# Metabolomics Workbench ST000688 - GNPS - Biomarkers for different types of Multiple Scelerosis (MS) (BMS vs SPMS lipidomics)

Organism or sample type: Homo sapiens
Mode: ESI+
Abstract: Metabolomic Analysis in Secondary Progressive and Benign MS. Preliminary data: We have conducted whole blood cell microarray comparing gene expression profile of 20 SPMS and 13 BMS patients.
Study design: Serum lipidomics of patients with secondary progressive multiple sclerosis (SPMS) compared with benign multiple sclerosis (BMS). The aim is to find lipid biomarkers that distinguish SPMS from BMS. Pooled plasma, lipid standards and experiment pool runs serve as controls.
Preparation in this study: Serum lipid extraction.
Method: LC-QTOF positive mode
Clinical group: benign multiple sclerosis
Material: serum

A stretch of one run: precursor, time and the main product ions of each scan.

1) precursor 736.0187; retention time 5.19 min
- 514.455: 173
- 515.461: 151
- 638.447: 255
- 676.472: 235
- 677.472: 230
- 677.549: 153
- 697.523: 483
- 698.526: 438
- 706.011: 568
- 736.022: 999

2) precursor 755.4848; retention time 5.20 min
- 514.460: 169
- 572.505: 47
- 638.453: 372
- 697.527: 935
- 755.483: 999

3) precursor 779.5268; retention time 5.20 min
- 514.458: 124
- 638.455: 299
- 697.526: 999
- 779.532: 899

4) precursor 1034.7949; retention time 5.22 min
- 514.460: 108
- 638.453: 171
- 639.455: 62
- 697.524: 999
- 698.526: 322
- 856.577: 120
- 1034.795: 406

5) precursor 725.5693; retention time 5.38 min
- 540.475: 79
- 541.477: 186
- 542.482: 592
- 665.472: 184
- 666.475: 999

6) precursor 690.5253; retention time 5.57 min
- 184.073: 999
- 185.076: 240

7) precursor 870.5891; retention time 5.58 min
- 304.024: 19
- 643.470: 15
- 712.561: 28
- 721.414: 12
- 767.462: 21
- 810.472: 19
- 810.512: 107
- 811.492: 19
- 812.535: 14
- 870.591: 999

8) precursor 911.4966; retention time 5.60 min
- 343.196: 11
- 463.210: 15
- 711.544: 27
- 712.543: 16
- 749.563: 14
- 767.467: 58
- 826.539: 178
- 851.506: 24
- 851.566: 15
- 911.502: 999

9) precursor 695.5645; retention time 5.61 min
- 482.489: 23
- 488.481: 25
- 512.500: 189
- 636.493: 356
- 695.566: 999

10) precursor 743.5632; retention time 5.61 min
- 184.073: 63
- 560.500: 144
- 683.481: 12
- 684.491: 190
- 711.543: 10
- 743.562: 999

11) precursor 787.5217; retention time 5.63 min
- 184.073: 281
- 185.076: 32
- 220.177: 14
- 503.300: 12
- 598.475: 13
- 601.514: 15
- 604.505: 23
- 668.433: 19
- 728.441: 27
- 787.531: 999

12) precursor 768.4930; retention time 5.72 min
- 162.954: 29
- 184.072: 66
- 585.429: 15
- 709.419: 216
- 768.493: 999

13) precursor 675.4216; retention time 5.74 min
- 184.073: 774
- 675.424: 999

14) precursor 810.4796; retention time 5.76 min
- 184.073: 311
- 569.456: 61
- 627.495: 47
- 666.481: 45
- 693.448: 116
- 725.559: 114
- 751.484: 34
- 751.521: 33
- 752.519: 415
- 810.478: 999

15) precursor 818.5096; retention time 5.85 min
- 162.957: 36
- 184.073: 193
- 219.173: 37
- 619.469: 39
- 633.343: 42
- 673.509: 37
- 703.569: 82
- 759.432: 106
- 760.578: 54
- 818.509: 999

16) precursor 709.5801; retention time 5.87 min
- 496.506: 22
- 502.496: 32
- 520.505: 25
- 526.514: 180
- 650.509: 335
- 709.582: 999

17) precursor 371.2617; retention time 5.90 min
- 118.920: 83
- 129.055: 229
- 162.946: 554
- 180.958: 126
- 222.021: 59
- 240.034: 71
- 264.270: 209
- 362.259: 438
- 362.761: 110
- 371.264: 999

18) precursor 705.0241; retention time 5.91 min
- 184.074: 999
- 185.077: 278
- 186.078: 84

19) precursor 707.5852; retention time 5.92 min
- 184.073: 250
- 185.076: 142
- 186.078: 154
- 187.081: 44
- 689.574: 12
- 707.586: 999

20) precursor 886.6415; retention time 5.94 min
- 184.073: 133
- 367.139: 10
- 703.574: 175
- 804.548: 29
- 828.538: 8
- 886.641: 999

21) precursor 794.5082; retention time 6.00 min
- 162.955: 60
- 184.073: 999
- 502.327: 61
- 595.469: 47
- 611.442: 52
- 735.435: 638

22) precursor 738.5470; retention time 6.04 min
- 184.074: 246
- 313.271: 25
- 542.486: 33
- 568.505: 28
- 597.488: 249
- 666.482: 36
- 692.497: 31
- 725.557: 191
- 726.553: 40
- 738.547: 999

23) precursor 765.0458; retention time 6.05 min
- 184.073: 301
- 542.491: 158
- 623.503: 137
- 624.506: 999
- 666.482: 214
- 707.544: 153
- 725.556: 733
- 726.558: 226
- 751.572: 379
- 765.038: 479

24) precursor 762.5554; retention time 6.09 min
- 184.073: 158
- 573.488: 32
- 579.480: 52
- 621.488: 51
- 703.470: 87
- 704.575: 16
- 719.463: 19
- 733.011: 16
- 756.552: 27
- 762.549: 999

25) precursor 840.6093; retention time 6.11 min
- 184.073: 264
- 657.481: 57
- 781.473: 74
- 782.567: 999
- 840.615: 516

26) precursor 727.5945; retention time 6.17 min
- 146.981: 45
- 522.523: 47
- 544.505: 505
- 668.497: 999

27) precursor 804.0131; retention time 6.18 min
- 86.097: 44
- 146.981: 98
- 184.072: 275
- 579.543: 55
- 599.495: 132
- 621.483: 924
- 745.475: 999
- 801.981: 50

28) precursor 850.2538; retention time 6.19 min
- 184.072: 149
- 281.052: 87
- 355.066: 432
- 371.101: 242
- 429.096: 73
- 445.120: 239
- 503.105: 69
- 779.445: 114
- 815.220: 146
- 850.245: 999

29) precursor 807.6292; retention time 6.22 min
- 125.000: 69
- 184.073: 999
- 185.075: 410
- 804.972: 111

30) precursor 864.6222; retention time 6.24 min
- 184.073: 151
- 645.486: 60
- 806.568: 999
- 864.624: 176

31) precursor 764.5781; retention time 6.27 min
- 184.073: 104
- 579.533: 431
- 623.502: 999

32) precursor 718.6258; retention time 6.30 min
- 184.073: 999
- 185.076: 197

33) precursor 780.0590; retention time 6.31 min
- 146.981: 134
- 184.073: 98
- 575.502: 203
- 597.483: 791
- 721.476: 999
- 759.571: 50
- 778.035: 41

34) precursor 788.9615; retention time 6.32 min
- 124.998: 115
- 184.073: 999
- 185.076: 380
- 478.328: 201
- 502.327: 47
- 526.326: 92
- 575.505: 49
- 599.501: 56
- 783.573: 296

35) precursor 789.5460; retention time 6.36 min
- 124.999: 37
- 184.072: 416
- 478.331: 129
- 496.336: 38
- 502.328: 80
- 526.330: 94
- 599.498: 40
- 661.427: 79
- 782.568: 118
- 789.543: 999

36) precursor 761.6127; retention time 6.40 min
- 184.073: 999
- 185.076: 509
- 186.078: 391
- 187.080: 58
- 759.124: 48

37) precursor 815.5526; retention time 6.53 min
- 184.074: 101
- 478.328: 34
- 504.346: 46
- 526.322: 26
- 528.349: 29
- 630.553: 20
- 674.428: 39
- 687.443: 27
- 756.516: 39
- 815.562: 999

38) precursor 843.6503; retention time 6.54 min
- 86.098: 40
- 184.072: 55
- 198.090: 23
- 660.499: 17
- 772.583: 85
- 784.499: 24
- 784.584: 60
- 785.588: 303
- 843.657: 999

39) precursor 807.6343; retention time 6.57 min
- 146.981: 85
- 184.073: 999
- 602.520: 125
- 623.498: 105
- 624.503: 659
- 747.493: 74
- 748.495: 791
- 804.972: 45

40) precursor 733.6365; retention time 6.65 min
- 184.073: 999
- 185.076: 311
- 186.077: 123

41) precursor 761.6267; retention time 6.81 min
- 125.000: 77
- 184.073: 999
- 184.957: 67
- 185.075: 296
- 759.137: 118

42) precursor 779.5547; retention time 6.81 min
- 184.073: 92
- 185.075: 42
- 478.327: 109
- 504.343: 156
- 577.517: 45
- 596.537: 34
- 651.436: 54
- 720.527: 75
- 761.585: 40
- 779.557: 999

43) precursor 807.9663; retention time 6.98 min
- 146.981: 103
- 184.072: 202
- 603.534: 163
- 625.515: 775
- 749.507: 999

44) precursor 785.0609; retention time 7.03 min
- 184.074: 999
- 185.077: 110
- 785.058: 76

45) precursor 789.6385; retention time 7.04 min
- 184.074: 999
- 185.077: 470
- 186.079: 348
- 187.082: 44
- 787.068: 56

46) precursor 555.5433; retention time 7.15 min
- 253.272: 48
- 264.269: 273
- 265.271: 367
- 266.275: 272
- 267.278: 94
- 283.281: 48
- 519.522: 82
- 535.527: 87
- 537.533: 999
- 555.544: 143

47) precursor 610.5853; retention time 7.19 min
- 59.063: 131
- 283.264: 134
- 311.259: 36
- 312.263: 45
- 313.264: 48
- 338.277: 68
- 339.278: 48
- 575.493: 271
- 593.512: 41
- 610.582: 999

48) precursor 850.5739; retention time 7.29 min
- 184.073: 246
- 629.547: 17
- 667.505: 19
- 709.518: 20
- 747.462: 26
- 763.606: 41
- 768.587: 56
- 790.503: 378
- 791.496: 199
- 850.572: 999

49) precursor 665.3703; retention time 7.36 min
- 159.080: 176
- 215.145: 170
- 305.032: 162
- 511.195: 447
- 549.280: 218
- 567.261: 914
- 605.315: 936
- 623.324: 999
- 623.344: 319
- 665.372: 651

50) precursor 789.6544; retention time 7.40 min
- 184.073: 999
- 185.076: 316
- 787.074: 72

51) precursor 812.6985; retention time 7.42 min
- 184.073: 999
- 185.076: 222
- 794.660: 61
- 810.049: 40

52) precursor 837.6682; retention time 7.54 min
- 146.981: 38
- 184.073: 469
- 632.567: 58
- 653.545: 42
- 654.549: 262
- 777.542: 30
- 778.543: 423
- 837.679: 999

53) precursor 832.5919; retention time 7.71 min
- 146.981: 10
- 184.073: 65
- 185.077: 9
- 627.530: 15
- 649.518: 107
- 773.510: 107
- 773.544: 46
- 774.581: 6
- 774.646: 8
- 832.584: 999

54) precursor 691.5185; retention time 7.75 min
- 301.142: 99
- 413.265: 283
- 413.293: 14
- 689.291: 36
- 691.524: 999

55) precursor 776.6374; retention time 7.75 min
- 184.073: 999
- 185.076: 130
- 186.077: 49
- 652.596: 99

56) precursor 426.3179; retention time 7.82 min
- 162.946: 156
- 180.957: 51
- 184.073: 32
- 222.020: 33
- 240.029: 35
- 264.267: 179
- 265.270: 23
- 417.314: 245
- 417.814: 67
- 426.319: 999

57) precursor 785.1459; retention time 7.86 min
- 184.073: 999
- 264.269: 108
- 265.272: 74
- 587.596: 52
- 605.603: 207
- 766.657: 59
- 767.657: 513

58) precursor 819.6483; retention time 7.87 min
- 184.072: 35
- 586.591: 25
- 604.600: 34
- 612.609: 28
- 630.621: 47
- 636.625: 40
- 760.620: 143
- 790.113: 63
- 790.616: 34
- 819.651: 999

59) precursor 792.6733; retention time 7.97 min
- 184.073: 999
- 185.076: 272
- 186.077: 144
- 262.251: 204
- 264.268: 485
- 612.605: 292
- 614.618: 96
- 630.619: 98
- 733.510: 91
- 733.600: 76

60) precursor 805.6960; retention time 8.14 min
- 184.072: 155
- 185.076: 72
- 186.077: 62
- 187.079: 18
- 622.485: 42
- 745.516: 10
- 746.479: 37
- 787.676: 21
- 801.668: 10
- 805.693: 999

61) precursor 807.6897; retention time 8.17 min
- 184.071: 13
- 600.608: 12
- 624.506: 13
- 624.565: 27
- 624.625: 75
- 748.497: 11
- 748.565: 57
- 748.617: 168
- 807.691: 999

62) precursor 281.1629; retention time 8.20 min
- 121.028: 61
- 149.023: 499
- 150.026: 867
- 151.028: 999
- 206.092: 57
- 207.090: 138
- 281.163: 79

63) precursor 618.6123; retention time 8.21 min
- 121.105: 18
- 250.252: 145
- 251.254: 95
- 252.270: 72
- 264.268: 196
- 268.270: 22
- 282.281: 28
- 378.371: 32
- 600.604: 150
- 618.616: 999

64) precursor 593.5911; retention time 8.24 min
- 95.086: 14
- 225.110: 89
- 251.254: 14
- 309.326: 113
- 310.310: 306
- 327.334: 126
- 575.590: 18
- 593.596: 999

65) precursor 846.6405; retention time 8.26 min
- 184.072: 20
- 627.584: 16
- 641.586: 22
- 663.570: 50
- 751.590: 13
- 759.603: 9
- 787.563: 203
- 788.626: 16
- 823.658: 8
- 846.634: 999

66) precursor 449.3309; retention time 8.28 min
- 59.063: 999
- 59.083: 180
- 162.952: 261
- 419.315: 180
- 419.325: 299
- 419.818: 659
- 420.318: 330
- 428.342: 333
- 428.814: 242
- 449.330: 155

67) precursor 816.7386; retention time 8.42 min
- 125.000: 42
- 184.073: 999
- 185.076: 331
- 798.690: 104
- 814.069: 72

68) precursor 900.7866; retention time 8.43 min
- 86.097: 70
- 184.072: 25
- 198.088: 38
- 695.633: 9
- 717.610: 27
- 829.712: 59
- 841.602: 175
- 897.767: 7
- 900.786: 999

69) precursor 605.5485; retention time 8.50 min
- 236.237: 783
- 237.240: 628
- 254.246: 123
- 255.251: 93
- 264.268: 999
- 265.272: 822
- 282.279: 128
- 283.282: 101
- 575.594: 148
- 587.593: 518

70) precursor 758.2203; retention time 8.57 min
- 184.073: 135
- 221.084: 36
- 281.050: 169
- 299.061: 45
- 341.017: 77
- 355.069: 63
- 415.036: 62
- 429.087: 104
- 503.106: 146
- 758.220: 999

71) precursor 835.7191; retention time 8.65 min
- 652.597: 533
- 776.527: 57
- 776.589: 999

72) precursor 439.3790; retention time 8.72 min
- 57.076: 24
- 85.099: 10
- 155.140: 13
- 211.204: 23
- 239.237: 32
- 240.150: 16
- 353.015: 10
- 379.226: 31
- 422.356: 43
- 439.375: 999

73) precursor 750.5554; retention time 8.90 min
- 88.113: 98
- 264.268: 41
- 310.309: 119
- 432.349: 28
- 433.357: 42
- 434.360: 44
- 633.633: 182
- 651.648: 52
- 709.371: 28
- 750.558: 999

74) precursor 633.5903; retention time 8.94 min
- 252.268: 101
- 253.272: 69
- 264.269: 999
- 265.272: 796
- 282.279: 168
- 283.283: 130
- 603.628: 82
- 615.628: 340

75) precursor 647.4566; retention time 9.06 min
- 264.269: 58
- 265.271: 33
- 266.284: 32
- 278.284: 408
- 279.287: 325
- 296.294: 59
- 297.297: 46
- 617.642: 32
- 629.642: 134
- 647.458: 999

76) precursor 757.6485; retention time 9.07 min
- 59.062: 70
- 184.071: 303
- 185.078: 60
- 675.648: 31
- 686.634: 689
- 698.483: 85
- 757.641: 999

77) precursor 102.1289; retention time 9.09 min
- 57.072: 21
- 58.067: 215
- 60.047: 519
- 60.084: 405
- 74.098: 103
- 102.129: 999

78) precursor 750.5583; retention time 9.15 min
- 88.113: 90
- 432.347: 18
- 451.361: 17
- 465.390: 30
- 515.410: 14
- 703.548: 17
- 709.382: 25
- 715.581: 115
- 733.591: 19
- 750.555: 999

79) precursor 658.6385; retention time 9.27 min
- 360.352: 170
- 640.626: 999
- 658.644: 985

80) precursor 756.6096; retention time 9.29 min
- 184.073: 16
- 337.240: 150
- 355.251: 67
- 397.294: 24
- 416.309: 15
- 696.583: 346
- 714.599: 15
- 756.605: 999

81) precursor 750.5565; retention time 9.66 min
- 88.114: 160
- 361.281: 36
- 451.253: 15
- 451.380: 22
- 453.391: 26
- 465.383: 28
- 477.387: 34
- 715.672: 23
- 733.710: 21
- 750.555: 999

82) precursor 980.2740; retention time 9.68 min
- 221.080: 42
- 281.049: 135
- 341.016: 50
- 429.086: 137
- 503.106: 123
- 601.514: 78
- 822.668: 96
- 898.687: 68
- 916.700: 136
- 980.276: 999

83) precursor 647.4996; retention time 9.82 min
- 67.061: 9
- 143.086: 9
- 293.226: 6
- 337.273: 9
- 361.277: 7
- 367.268: 7
- 573.553: 12
- 615.603: 12
- 645.400: 13
- 647.500: 999

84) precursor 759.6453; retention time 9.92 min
- 184.073: 368
- 185.076: 52
- 481.424: 15
- 495.440: 24
- 503.409: 19
- 757.165: 22
- 759.646: 999

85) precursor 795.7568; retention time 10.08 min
- 495.440: 641
- 496.444: 975
- 521.456: 552
- 522.459: 999
- 523.470: 158
- 524.475: 304
- 549.487: 472
- 550.490: 997
- 577.518: 240
- 578.521: 675

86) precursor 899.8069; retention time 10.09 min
- 577.509: 69
- 598.489: 181
- 599.494: 495
- 600.501: 682
- 601.510: 741
- 602.515: 880
- 603.524: 492
- 604.526: 423
- 864.741: 89
- 882.752: 999

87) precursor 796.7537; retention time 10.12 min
- 495.437: 384
- 496.442: 895
- 497.445: 760
- 522.458: 813
- 523.463: 999
- 525.475: 326
- 550.489: 509
- 551.493: 697
- 578.521: 380
- 579.525: 525

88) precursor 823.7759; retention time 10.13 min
- 522.459: 359
- 523.466: 846
- 524.471: 830
- 525.478: 774
- 526.482: 530
- 548.475: 423
- 549.479: 999
- 550.482: 835
- 577.510: 734
- 578.513: 780

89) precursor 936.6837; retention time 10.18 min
- 589.514: 44
- 590.524: 49
- 591.529: 70
- 623.497: 30
- 647.495: 30
- 851.706: 115
- 878.728: 710
- 918.857: 54
- 927.737: 434
- 936.687: 999

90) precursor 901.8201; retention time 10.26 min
- 599.502: 91
- 600.506: 374
- 601.511: 817
- 602.517: 999
- 603.526: 845
- 604.530: 792
- 605.541: 203
- 606.544: 169
- 866.757: 91
- 884.768: 785

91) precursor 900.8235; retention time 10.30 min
- 578.521: 301
- 579.525: 297
- 600.506: 684
- 601.512: 999
- 602.522: 649
- 603.527: 862
- 604.537: 368
- 605.540: 407
- 627.525: 312
- 883.766: 883

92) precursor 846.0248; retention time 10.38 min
- 237.242: 307
- 264.268: 322
- 265.274: 354
- 547.471: 557
- 548.473: 318
- 549.486: 779
- 563.505: 365
- 573.483: 563
- 601.516: 999
- 842.736: 447

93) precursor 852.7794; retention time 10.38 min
- 551.495: 79
- 552.498: 132
- 553.505: 126
- 554.512: 103
- 555.510: 56
- 576.506: 48
- 577.508: 125
- 578.511: 213
- 579.518: 178
- 852.779: 999

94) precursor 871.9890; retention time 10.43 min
- 527.484: 291
- 545.494: 292
- 573.489: 642
- 575.503: 999
- 577.516: 391
- 589.518: 278
- 599.502: 786
- 601.517: 991
- 855.741: 334
- 857.756: 644

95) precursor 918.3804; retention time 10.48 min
- 612.885: 97
- 613.891: 999
- 614.894: 97

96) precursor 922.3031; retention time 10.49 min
- 577.520: 29
- 601.516: 22
- 613.889: 26
- 623.505: 13
- 625.519: 14
- 905.753: 15
- 922.301: 999

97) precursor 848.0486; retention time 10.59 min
- 547.466: 144
- 549.486: 908
- 550.488: 216
- 551.506: 304
- 565.520: 197
- 575.503: 999
- 576.500: 147
- 577.521: 407
- 591.534: 168
- 603.536: 261

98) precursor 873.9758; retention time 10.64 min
- 574.489: 140
- 575.501: 999
- 576.504: 463
- 577.516: 735
- 591.532: 777
- 600.503: 267
- 601.516: 923
- 603.533: 486
- 856.743: 172
- 857.759: 143

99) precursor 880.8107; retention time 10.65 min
- 577.513: 27
- 578.519: 76
- 579.523: 150
- 580.526: 235
- 581.530: 117
- 604.536: 30
- 605.539: 84
- 606.542: 122
- 607.545: 91
- 880.808: 999

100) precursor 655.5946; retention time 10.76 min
- 147.116: 14
- 175.148: 13
- 217.190: 13
- 243.209: 14
- 287.255: 238
- 315.269: 18
- 341.304: 24
- 369.350: 132
- 370.355: 57
- 655.596: 999
